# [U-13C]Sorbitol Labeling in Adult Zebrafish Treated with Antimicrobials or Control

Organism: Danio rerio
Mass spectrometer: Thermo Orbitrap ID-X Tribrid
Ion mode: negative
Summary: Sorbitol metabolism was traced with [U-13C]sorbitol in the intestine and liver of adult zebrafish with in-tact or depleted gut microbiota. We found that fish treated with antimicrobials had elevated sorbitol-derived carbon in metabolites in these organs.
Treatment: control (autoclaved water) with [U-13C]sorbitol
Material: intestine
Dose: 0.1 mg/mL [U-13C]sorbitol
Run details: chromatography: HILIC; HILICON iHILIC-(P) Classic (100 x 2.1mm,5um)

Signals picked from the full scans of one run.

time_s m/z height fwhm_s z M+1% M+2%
123 103.040 2.9e4 19 - - -
123 512.269 1.6e4 14 - - -
123 130.944 1.5e4 17 - - -
123 226.989 7.7e3 6 - - -
124 531.194 9.9e3 6 - - -
124 409.236 9.1e3 10 - - -
124 530.910 1.4e4 12 2 71 -
124 370.169 1.4e4 10 - - -
124 246.080 1.1e4 12 - - -
124 137.024 1.0e4 19 - - -
124 418.325 8.1e3 15 - - -
124 384.185 7.9e3 9 - - -
124 130.087 2.3e4 46 - - -
124 532.340 1.9e4 6 - - -
124 555.350 1.3e4 6 - - -
124 766.538 1.3e4 8 - - -
124 207.059 1.0e4 13 - - -
124 96.960 7.3e3 11 - - -
124 444.199 6.8e3 5 - - -
125 208.065 3.4e4 14 - - -
125 185.082 2.8e4 18 - - -
125 531.357 2.4e4 13 - - -
125 156.991 2.3e4 18 - - -
125 167.071 1.6e4 6 - - -
125 98.949 1.6e4 2 - - -
125 100.934 1.6e4 7 - - -
125 88.004 1.4e4 16 - - -
125 68.996 1.4e4 18 - - -
125 112.052 1.1e4 3 - - -
125 157.006 8.7e3 7 - - -
125 473.257 8.3e3 11 - - -
125 363.167 7.8e3 5 - - -
125 246.052 7.8e4 16 1 16 -
125 247.044 3.6e4 11 - - -
125 78.959 2.8e4 4 - - -
125 764.523 2.4e4 10 - - -
125 282.252 8.5e3 6 - - -
125 94.990 7.5e3 11 - - -
125 223.020 5.4e3 5 - - -
126 248.973 5.0e4 19 - - -
126 297.153 3.9e4 19 - - -
126 211.061 2.5e4 10 - - -
126 546.281 1.8e4 11 - - -
126 312.172 1.7e4 16 - - -
126 531.364 1.7e4 9 - - -
126 136.991 1.5e4 11 - - -
126 163.040 1.3e4 13 - - -
126 229.054 8.8e3 11 - - -
126 269.248 6.0e3 14 - - -
126 790.539 4.5e4 12 1 62 -
126 531.350 2.7e4 18 - - -
126 115.076 1.7e4 9 - - -
126 75.009 1.5e4 4 - - -
126 524.301 1.1e4 2 - - -
126 352.213 8.2e3 21 - - -
126 109.040 7.4e3 5 - - -
126 313.165 6.4e3 8 - - -
127 73.030 2.0e4 3 - - -
127 272.096 1.3e4 4 - - -
127 531.382 1.1e4 6 - - -
127 306.138 7.9e3 18 - - -
127 298.112 7.0e3 18 - - -
127 120.035 4.9e3 2 - - -
127 173.045 4.5e3 2 - - -
127 171.102 6.1e4 12 - - -
127 180.033 2.1e4 6 - - -
127 788.523 1.8e4 10 1 62 -
127 746.513 1.7e4 10 1 51 -
127 531.450 8.0e3 3 - - -
127 382.196 7.7e3 5 - - -
127 341.269 7.4e3 12 - - -
127 175.097 6.5e3 5 - - -
127 127.040 6.1e3 8 - - -
127 185.009 5.9e3 4 - - -
127 143.035 3.9e4 21 - - -
127 765.526 1.3e4 6 - - -
127 531.236 1.2e4 6 - - -
127 99.926 1.2e4 14 - - -
127 80.965 4.9e3 6 - - -
128 532.334 3.2e4 11 - - -
128 243.009 2.3e4 14 - - -
128 514.307 1.3e4 8 - - -
128 531.225 1.1e4 7 - - -
128 156.005 1.1e4 6 - - -
128 536.304 7.3e3 3 - - -
128 130.059 6.5e3 5 - - -
128 496.273 6.2e3 4 - - -
128 339.200 3.3e4 19 1 32 -
128 121.031 2.0e4 15 - - -
128 776.524 9.8e3 6 - - -
128 404.175 9.3e3 13 - - -
128 252.055 5.2e3 5 - - -
128 177.092 4.8e3 3 - - -
129 151.043 5.5e4 11 - - -
129 763.511 4.4e4 10 - - -
129 147.030 1.6e4 5 - - -
129 156.998 1.6e4 14 - - -
129 129.092 1.3e4 7 - - -
129 786.507 1.2e4 12 - - -
129 238.075 8.9e3 7 - - -
129 158.939 8.8e3 8 - - -
129 132.923 8.8e3 20 - - -
129 549.288 7.6e3 3 - - -
129 99.045 7.0e3 8 - - -
129 342.138 6.0e3 6 - - -
129 307.954 5.1e3 8 - - -
129 125.036 4.8e3 3 - - -
129 128.572 4.5e3 3 - - -
129 266.070 3.8e3 3 - - -
129 360.149 2.3e4 10 - - -
129 159.066 2.3e4 16 - - -
129 441.224 1.0e4 22 - - -
129 351.221 9.5e3 8 - - -
129 99.020 8.3e3 10 - - -
129 329.248 6.7e3 6 - - -
129 357.174 6.1e3 4 - - -
129 736.492 1.9e4 9 1 52 -
129 75.009 1.1e4 3 - - -
129 99.009 9.0e3 8 - - -
129 398.190 5.5e3 4 - - -
130 236.096 1.0e4 7 - - -
130 88.040 9.9e3 5 - - -
130 307.166 6.6e3 6 - - -
130 236.105 5.7e3 4 - - -
130 762.508 9.2e4 11 - - -
130 738.507 1.3e4 8 - - -
130 305.106 1.0e4 18 - - -
130 544.303 9.7e3 2 - - -
130 329.153 7.2e3 7 - - -
130 170.997 6.9e3 9 - - -
130 165.019 6.1e3 5 - - -
130 78.919 6.1e3 7 - - -
130 421.226 5.3e3 8 - - -
130 93.034 5.0e3 4 - - -
131 117.929 3.1e4 14 - - -
131 87.009 1.7e4 6 - - -
131 155.071 1.3e4 16 - - -
131 353.162 1.2e4 3 - - -
131 260.096 6.0e3 7 - - -
131 277.021 5.8e3 8 - - -
131 341.085 5.7e3 8 - - -
131 355.187 5.5e3 4 - - -
131 199.061 1.3e4 9 - - -
131 103.041 1.1e4 4 - - -
131 155.005 5.9e3 3 - - -
131 185.155 5.4e3 8 - - -
131 243.052 4.9e3 6 - - -
132 226.989 6.4e3 7 - - -
132 313.165 5.9e3 3 - - -
132 444.199 5.7e3 6 - - -
132 787.511 5.7e3 6 - - -
132 123.902 5.1e3 8 - - -
132 270.080 4.5e3 6 - - -
132 173.045 4.2e3 6 - - -
132 325.184 7.2e4 20 - - -
132 417.322 3.1e4 24 - - -
132 714.507 2.2e4 8 - - -
132 112.999 1.2e4 3 - - -
132 241.217 1.0e4 5 - - -
132 163.076 1.0e4 8 - - -
132 396.348 9.1e3 14 - - -
132 524.301 6.0e3 3 - - -
132 185.118 6.0e3 7 - - -
132 175.025 4.9e3 6 - - -
132 189.077 3.7e3 7 - - -
132 153.473 5.4e4 20 - - -
132 145.050 2.2e4 16 - - -
132 284.267 2.2e4 15 - - -
132 100.933 1.9e4 11 - - -
132 742.539 1.5e4 11 1 67 -
132 295.191 1.0e4 6 - - -
132 213.076 6.7e3 9 - - -
132 105.019 5.6e3 9 - - -
132 215.092 4.5e3 4 - - -
133 80.975 8.5e3 12 - - -
133 189.113 8.5e3 2 - - -
133 233.154 8.3e3 24 - - -
133 187.061 8.1e3 10 - - -
133 76.970 7.6e3 4 - - -
133 96.960 5.6e3 4 - - -
133 357.175 5.2e3 3 - - -
133 197.082 4.9e3 2 - - -
133 816.575 4.7e3 4 - - -
133 409.236 4.0e3 4 - - -
133 311.168 8.3e4 19 - - -
133 162.982 4.5e4 44 - - -
133 536.304 1.2e4 3 - - -
133 79.957 1.0e4 5 - - -
133 342.137 8.8e3 3 - - -
133 98.025 8.8e3 5 - - -
133 147.012 5.8e3 6 - - -
133 138.019 5.1e3 5 - - -
133 181.062 4.6e3 5 - - -
133 213.113 4.0e3 3 - - -
134 121.031 1.8e4 4 - - -
134 121.029 1.2e4 24 - - -
134 533.332 6.4e3 4 - - -
134 105.970 5.0e3 3 - - -
134 715.511 1.1e4 7 - - -
134 530.781 5.6e3 3 - - -
134 296.096 4.4e3 3 - - -
135 283.264 8.9e4 24 - - -
135 269.041 4.3e4 6 1 16 -
135 169.087 1.2e4 3 - - -
135 121.040 6.8e3 3 - - -
135 309.171 4.2e3 3 - - -
135 157.087 8.8e4 6 1 9 -
135 529.321 2.7e4 4 - - -
135 179.046 2.1e4 8 - - -
135 528.308 1.1e4 6 - - -
135 199.170 1.1e4 10 - - -
135 800.599 1.0e4 2 - - -
135 199.097 8.4e3 21 - - -
135 211.097 7.5e3 6 - - -
135 193.083 7.0e3 4 - - -
135 378.195 5.7e3 4 - - -
135 153.975 5.7e3 4 - - -
135 223.020 5.1e3 5 - - -
135 389.291 2.9e4 27 - - -
135 203.002 2.3e4 4 - - -
135 183.102 1.3e4 6 - - -
135 177.092 8.0e3 5 - - -
135 363.167 7.4e3 4 - - -
135 85.029 7.0e3 6 - - -
135 99.009 6.2e3 2 - - -
135 127.015 5.1e3 3 - - -
136 101.061 1.1e4 19 - - -
136 293.049 1.0e4 2 - - -
136 473.257 8.5e3 2 - - -
136 344.154 7.2e4 3 - - -
139 452.278 1.3e5 2 - - -
139 202.079 2.0e4 14 - - -
140 143.071 7.9e4 3 - - -
140 157.087 3.8e4 3 - - -
140 241.083 3.0e4 2 - - -
140 248.080 2.6e4 2 - - -
140 356.103 9.3e4 3 - - -
140 134.047 2.0e4 3 - - -
140 173.009 1.6e4 3 - - -
140 145.087 1.4e4 3 - - -
140 103.956 9.7e3 4 - - -
141 296.096 2.1e4 3 - - -
141 207.059 1.9e4 3 - - -
141 132.868 1.5e4 15 - - -
141 250.093 1.3e4 2 - - -
141 159.066 1.1e4 13 - - -
141 304.079 9.6e3 3 - - -
141 388.125 9.2e3 3 - - -
141 161.045 5.8e3 10 - - -
141 243.009 1.3e4 18 - - -
141 256.236 1.2e4 14 - - -
141 295.191 1.0e4 13 - - -
141 229.037 1.0e4 3 - - -
141 304.113 8.2e3 2 - - -
141 325.129 6.3e4 3 - - -
141 613.303 2.9e4 6 - - -
141 531.241 1.2e4 4 - - -
141 404.102 1.1e4 2 - - -
141 336.149 6.3e3 4 - - -
141 155.071 6.0e3 3 - - -
141 102.056 5.2e3 4 - - -
141 87.045 5.1e3 2 - - -
142 151.043 9.8e3 10 - - -
142 496.268 9.0e3 3 - - -
142 383.170 7.7e3 3 - - -
142 127.015 5.7e3 8 - - -
142 429.140 4.4e3 3 - - -
142 145.014 1.8e4 5 - - -
142 281.248 1.3e4 11 - - -
142 147.066 8.3e3 6 - - -
142 215.092 5.1e3 6 - - -
142 217.108 3.7e3 7 - - -
143 185.082 6.7e4 6 - - -
143 157.123 5.9e4 98 - - -
143 180.033 3.8e4 3 - - -
143 115.040 3.7e4 5 - - -
143 279.233 1.3e4 10 - - -
143 242.176 8.7e3 3 - - -
143 195.066 8.4e3 4 - - -
143 463.234 7.0e3 4 - - -
143 547.320 6.3e3 3 - - -
143 531.225 4.6e3 2 - - -
143 272.060 4.0e3 2 - - -
143 339.066 2.9e4 5 1 16 -
143 146.025 1.1e4 17 - - -
143 114.020 6.6e3 4 - - -
143 546.320 5.9e3 4 - - -
143 220.065 5.2e3 1 - - -
143 213.077 4.0e3 8 - - -
144 159.102 3.7e4 5 - - -
144 145.050 3.2e4 8 - - -
144 169.087 6.2e3 4 - - -
144 129.092 5.1e3 2 - - -
144 255.233 6.7e4 71 - - -
144 297.170 9.7e3 8 - - -
144 229.155 7.6e3 8 - - -
144 119.039 6.7e3 12 - - -
144 200.129 6.5e3 3 - - -
145 119.037 4.9e4 8 - - -
145 293.176 2.3e4 17 - - -
145 389.291 1.2e4 16 - - -
145 151.040 5.2e3 4 - - -
145 178.051 4.9e3 4 - - -
145 78.959 4.2e3 5 - - -
145 253.217 3.7e3 12 - - -
145 335.038 7.3e3 4 - - -
145 171.030 4.6e3 5 - - -
145 201.025 4.2e3 8 - - -
145 341.160 9.1e3 8 - - -
145 118.992 9.0e3 76 - - -
145 128.822 3.6e3 6 - - -
145 297.153 3.6e3 6 - - -
145 206.082 3.6e3 6 - - -
145 500.297 3.5e3 5 - - -
146 270.101 1.4e4 140 - - -
146 128.010 6.7e3 5 - - -
146 130.673 6.7e3 5 - - -
146 519.260 3.8e3 8 - - -
146 364.188 3.4e3 7 - - -
146 235.084 3.6e3 8 - - -
147 128.573 1.1e4 7 - - -
147 68.996 5.8e3 4 - - -
147 117.019 5.4e3 5 - - -
147 396.348 5.1e3 9 - - -
147 128.824 3.9e3 5 - - -
147 402.159 3.4e3 6 - - -
147 182.988 7.9e4 11 - - -
147 283.264 3.9e4 18 - - -
147 247.028 2.2e4 5 - - -
147 180.033 2.0e4 2 - - -
147 193.087 1.5e4 4 - - -
147 356.171 9.9e3 11 - - -
147 128.571 9.4e3 7 - - -
147 227.201 7.6e3 8 - - -
148 120.038 5.6e4 14 - - -
148 172.098 1.3e4 5 - - -
148 173.424 9.4e3 2 - - -
148 179.035 6.0e3 6 - - -
148 111.009 5.8e3 13 - - -
148 308.100 5.3e3 4 - - -
148 352.213 4.3e3 6 - - -
148 101.061 3.6e3 3 - - -
148 596.287 1.2e4 6 - - -
148 253.017 7.6e3 5 - - -
148 115.076 5.1e3 3 - - -
148 513.272 4.6e3 10 - - -
148 174.957 4.3e3 7 - - -
148 158.939 3.7e3 7 - - -
149 171.066 1.5e4 12 - - -
149 220.028 6.1e3 5 - - -
149 141.092 4.9e3 9 - - -
149 82.041 3.9e3 8 - - -
149 124.040 3.9e3 8 - - -
149 219.175 3.9e3 10 - - -
149 89.024 4.2e4 8 - - -
149 161.082 1.0e4 9 - - -
149 217.017 8.3e3 5 - - -
149 179.046 4.0e3 11 - - -
149 300.054 4.0e3 7 - - -
149 133.050 3.7e3 9 - - -
150 85.029 8.2e4 7 - - -
150 407.102 2.0e4 6 1 28 -
150 189.076 3.6e3 25 - - -
150 467.301 1.6e4 7 1 28 -
150 99.009 9.6e3 8 - - -
150 570.347 3.5e3 7 - - -
151 131.071 3.1e4 7 - - -
151 407.280 2.2e4 7 1 23 -
151 180.030 9.8e3 9 - - -
151 532.314 4.0e3 4 - - -
151 127.040 1.0e4 7 - - -
152 323.113 7.8e3 6 1 26 -
152 235.100 6.0e3 5 - - -
153 311.091 5.2e3 14 - - -
153 257.990 1.5e4 5 - - -
153 357.101 1.3e4 7 1 16 -
153 156.998 4.9e3 10 - - -
153 130.023 3.8e3 4 - - -
154 85.030 2.4e4 5 - - -
154 225.051 1.2e4 6 1 17 -
154 556.367 7.6e3 7 - - -
154 129.056 1.1e5 15 1 3 -
154 173.083 3.7e3 8 - - -
155 117.056 1.2e5 4 - - -
155 233.012 4.5e3 6 - - -
155 83.025 3.9e3 7 - - -
156 384.185 1.1e4 8 - - -
156 385.187 7.2e3 8 1 18 -
157 308.117 4.3e3 14 - - -
157 96.960 3.9e4 4 - - -
158 193.023 5.1e3 5 - - -
158 125.995 3.5e3 5 - - -
159 178.073 5.1e3 6 - - -
160 215.049 7.7e3 11 - - -
160 530.279 5.1e3 10 - - -
160 111.022 2.7e4 5 - - -
160 390.323 1.2e4 18 - - -
160 111.023 7.0e3 12 - - -
161 465.322 1.1e4 10 1 33 -
161 355.140 3.6e3 7 - - -
